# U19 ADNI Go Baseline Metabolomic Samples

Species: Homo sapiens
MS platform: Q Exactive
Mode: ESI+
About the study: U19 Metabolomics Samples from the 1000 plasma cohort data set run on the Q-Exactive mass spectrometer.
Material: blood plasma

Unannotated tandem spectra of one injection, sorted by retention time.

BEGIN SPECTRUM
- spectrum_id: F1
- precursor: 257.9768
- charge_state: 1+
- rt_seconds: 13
80.948   32
82.945   21
90.977   3
104.107   2
134.019   8
173.030   4
191.040   100
191.076   54
192.044   3
200.040   17
219.083   2
END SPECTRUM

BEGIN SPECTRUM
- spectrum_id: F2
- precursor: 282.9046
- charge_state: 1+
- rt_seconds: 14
80.948   100
82.945   21
90.977   17
96.922   18
98.919   13
104.993   16
107.967   8
120.003   10
144.981   3
148.964   3
150.077   19
158.996   4
162.951   5
164.029   20
191.077   3
216.922   10
226.045   9
265.023   2
END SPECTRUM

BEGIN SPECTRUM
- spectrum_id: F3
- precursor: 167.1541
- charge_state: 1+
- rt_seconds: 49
84.960   100
102.971   20
120.981   9
125.986   5
128.019   6
143.997   5
146.030   3
167.154   19
END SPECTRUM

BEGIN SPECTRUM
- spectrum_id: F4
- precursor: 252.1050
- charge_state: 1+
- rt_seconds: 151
80.948   12
90.977   12
123.088   3
126.899   5
137.920   4
147.194   4
206.099   15
252.105   100
END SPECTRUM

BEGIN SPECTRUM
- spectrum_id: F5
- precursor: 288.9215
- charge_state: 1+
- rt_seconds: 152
82.945   4
90.977   100
164.920   13
169.086   11
186.117   4
220.934   32
230.225   4
END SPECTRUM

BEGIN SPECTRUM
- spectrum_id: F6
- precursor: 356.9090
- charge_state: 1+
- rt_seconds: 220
53.035   3
57.935   3
73.018   3
80.948   4
82.945   9
90.977   100
98.070   3
116.875   4
171.906   4
220.934   60
279.825   5
288.921   34
END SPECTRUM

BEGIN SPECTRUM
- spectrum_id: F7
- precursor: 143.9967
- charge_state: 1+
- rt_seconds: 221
58.066   3
62.930   4
72.081   19
84.960   47
85.076   4
86.097   4
98.097   2
100.112   100
101.116   4
102.971   11
103.956   8
114.115   41
115.119   6
120.024   5
120.981   4
121.966   43
END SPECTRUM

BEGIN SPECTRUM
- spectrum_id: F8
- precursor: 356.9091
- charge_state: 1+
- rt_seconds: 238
50.031   2
80.948   9
82.084   3
82.932   3
82.945   5
90.977   100
96.922   6
128.954   5
181.831   3
194.129   3
200.000   3
220.934   56
244.797   3
288.922   28
290.296   3
297.802   3
339.277   4
END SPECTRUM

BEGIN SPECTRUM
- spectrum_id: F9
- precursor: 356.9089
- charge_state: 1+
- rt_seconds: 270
64.960   3
79.996   2
80.948   12
82.946   5
90.977   100
94.036   3
96.922   4
114.070   3
136.918   3
188.940   3
202.145   3
220.934   62
254.008   3
286.962   4
288.921   18
293.924   3
326.833   3
END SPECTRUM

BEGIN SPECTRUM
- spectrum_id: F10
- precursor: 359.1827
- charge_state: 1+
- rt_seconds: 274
80.948   13
84.884   6
90.977   24
96.922   9
105.034   8
128.953   7
163.075   31
164.920   9
169.822   6
197.206   7
229.840   7
359.182   100
END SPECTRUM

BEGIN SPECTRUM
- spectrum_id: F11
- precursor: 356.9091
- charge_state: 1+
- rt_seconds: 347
80.948   10
82.945   5
89.060   5
90.977   100
96.922   4
128.954   5
128.958   5
149.840   5
159.935   4
168.919   5
220.934   61
221.090   4
221.937   5
234.298   5
286.915   4
288.921   27
321.317   4
348.993   5
END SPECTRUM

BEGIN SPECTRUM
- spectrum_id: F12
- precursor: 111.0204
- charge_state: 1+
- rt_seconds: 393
57.036   3
69.045   8
70.066   11
72.938   9
77.999   9
87.004   100
88.005   96
89.002   37
96.010   15
97.010   65
98.008   30
106.015   4
END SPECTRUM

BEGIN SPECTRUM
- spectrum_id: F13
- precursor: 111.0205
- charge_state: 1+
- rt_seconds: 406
69.045   6
70.066   10
70.999   3
74.997   4
77.927   3
77.999   6
83.061   5
87.005   100
88.005   85
89.002   37
96.010   18
97.010   61
97.856   3
98.008   27
END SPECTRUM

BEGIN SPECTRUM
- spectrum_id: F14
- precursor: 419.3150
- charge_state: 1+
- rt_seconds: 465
57.071   22
71.086   42
72.090   2
85.102   27
149.023   100
150.027   8
END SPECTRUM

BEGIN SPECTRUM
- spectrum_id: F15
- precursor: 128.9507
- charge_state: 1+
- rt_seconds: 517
77.999   8
84.081   2
86.007   8
87.004   100
96.010   12
111.969   4
113.964   61
END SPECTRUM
